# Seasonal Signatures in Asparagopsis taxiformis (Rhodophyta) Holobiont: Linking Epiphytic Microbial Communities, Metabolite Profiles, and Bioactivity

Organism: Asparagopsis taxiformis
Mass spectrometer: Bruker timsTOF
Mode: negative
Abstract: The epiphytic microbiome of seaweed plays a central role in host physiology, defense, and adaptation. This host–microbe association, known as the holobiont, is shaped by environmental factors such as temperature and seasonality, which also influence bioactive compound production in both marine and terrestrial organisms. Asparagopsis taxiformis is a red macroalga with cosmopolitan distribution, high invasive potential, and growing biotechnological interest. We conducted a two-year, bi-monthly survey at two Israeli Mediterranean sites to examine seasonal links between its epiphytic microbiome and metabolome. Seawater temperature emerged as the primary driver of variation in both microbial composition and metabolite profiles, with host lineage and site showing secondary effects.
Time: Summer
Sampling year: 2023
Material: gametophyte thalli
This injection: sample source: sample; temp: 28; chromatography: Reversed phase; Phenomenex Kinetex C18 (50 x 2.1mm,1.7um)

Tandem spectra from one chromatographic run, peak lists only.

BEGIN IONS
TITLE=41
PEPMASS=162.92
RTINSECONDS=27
118.91 100
END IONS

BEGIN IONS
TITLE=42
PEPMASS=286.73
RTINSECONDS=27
286.74 9
184.82 57
182.82 100
132.93 16
109.03 6
END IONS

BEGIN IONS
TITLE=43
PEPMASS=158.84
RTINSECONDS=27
158.95 100
END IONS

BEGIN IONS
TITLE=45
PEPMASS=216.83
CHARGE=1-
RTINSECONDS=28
174.84 7
172.84 100
END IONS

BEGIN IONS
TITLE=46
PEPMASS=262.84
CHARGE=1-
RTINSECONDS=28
220.83 5
218.83 41
180.83 3
126.91 100
END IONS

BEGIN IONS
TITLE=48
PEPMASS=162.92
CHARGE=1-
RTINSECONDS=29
162.98 45
162.96 100
END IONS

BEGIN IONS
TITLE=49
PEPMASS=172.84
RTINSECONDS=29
172.84 100
128.89 67
127.90 3
END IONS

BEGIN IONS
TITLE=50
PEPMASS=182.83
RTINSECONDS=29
182.83 100
182.80 4
181.84 10
END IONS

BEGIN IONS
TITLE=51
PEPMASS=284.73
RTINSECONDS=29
182.82 100
180.83 43
158.99 6
126.90 6
END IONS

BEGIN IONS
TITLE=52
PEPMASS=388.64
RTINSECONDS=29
306.80 10
226.88 25
224.88 53
216.83 28
214.84 15
184.82 55
182.89 12
182.82 60
180.89 33
180.83 15
174.84 26
172.84 100
170.89 25
170.85 78
141.02 9
128.89 15
126.91 35
126.90 31
END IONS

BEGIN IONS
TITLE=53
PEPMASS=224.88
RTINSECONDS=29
126.90 57
100.98 100
END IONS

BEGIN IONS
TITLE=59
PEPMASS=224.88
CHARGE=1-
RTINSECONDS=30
144.97 51
140.03 56
126.91 100
100.98 69
END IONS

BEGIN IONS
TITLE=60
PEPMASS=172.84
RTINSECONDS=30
172.84 100
128.89 58
127.90 4
END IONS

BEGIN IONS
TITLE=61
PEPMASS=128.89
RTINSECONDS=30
126.91 100
END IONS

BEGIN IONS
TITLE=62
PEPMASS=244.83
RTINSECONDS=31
202.93 11
174.84 21
172.84 100
162.92 13
131.03 10
END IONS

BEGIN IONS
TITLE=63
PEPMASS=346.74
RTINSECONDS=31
268.83 24
267.82 34
266.83 23
265.82 16
264.84 61
262.84 54
224.84 16
222.84 18
220.83 35
218.83 45
216.83 33
184.82 28
182.83 70
180.83 28
174.84 40
172.84 100
170.84 25
126.91 98
END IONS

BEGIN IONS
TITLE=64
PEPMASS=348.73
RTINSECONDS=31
348.74 16
286.73 17
284.73 18
269.82 24
268.83 58
267.82 60
266.83 23
264.84 28
224.84 34
220.83 16
218.83 27
216.83 28
184.82 34
182.83 100
180.83 30
174.84 38
172.84 55
126.90 48
END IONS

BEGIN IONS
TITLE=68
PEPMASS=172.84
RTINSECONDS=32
172.92 2
172.84 100
172.76 2
136.21 4
134.86 2
129.24 2
128.89 50
127.90 4
106.68 4
END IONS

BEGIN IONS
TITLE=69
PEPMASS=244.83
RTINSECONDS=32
172.84 100
END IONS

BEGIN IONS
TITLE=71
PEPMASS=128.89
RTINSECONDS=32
126.91 100
END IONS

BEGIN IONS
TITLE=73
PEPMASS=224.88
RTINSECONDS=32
206.83 12
126.91 100
END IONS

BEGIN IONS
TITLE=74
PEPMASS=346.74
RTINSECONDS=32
346.74 11
286.73 10
284.73 16
267.82 34
266.83 7
265.82 17
264.84 17
262.84 13
220.83 8
188.90 7
184.82 12
182.82 56
180.83 36
172.84 26
170.84 7
142.91 7
126.91 100
120.91 8
END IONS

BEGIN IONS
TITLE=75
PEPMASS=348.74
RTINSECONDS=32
348.73 20
346.74 12
286.73 20
284.73 17
269.82 23
268.82 15
267.82 33
239.82 15
224.84 16
218.83 15
184.82 46
182.82 79
180.83 15
174.84 18
172.84 19
142.91 12
132.97 11
126.91 100
END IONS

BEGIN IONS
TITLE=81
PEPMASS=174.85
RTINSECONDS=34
174.84 100
130.89 85
END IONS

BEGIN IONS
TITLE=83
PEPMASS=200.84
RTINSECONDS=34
201.03 23
200.84 100
198.84 40
174.99 27
120.91 66
118.91 27
END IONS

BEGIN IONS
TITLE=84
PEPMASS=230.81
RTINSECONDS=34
230.81 27
126.91 100
END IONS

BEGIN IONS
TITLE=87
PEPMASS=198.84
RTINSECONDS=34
118.91 100
END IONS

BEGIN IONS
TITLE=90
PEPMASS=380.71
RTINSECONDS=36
380.71 14
126.91 100
END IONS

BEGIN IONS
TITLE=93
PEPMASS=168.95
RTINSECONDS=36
168.95 100
END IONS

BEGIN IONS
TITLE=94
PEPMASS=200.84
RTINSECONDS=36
200.84 100
198.84 46
159.04 23
157.04 56
143.11 28
120.91 77
118.91 68
116.02 23
END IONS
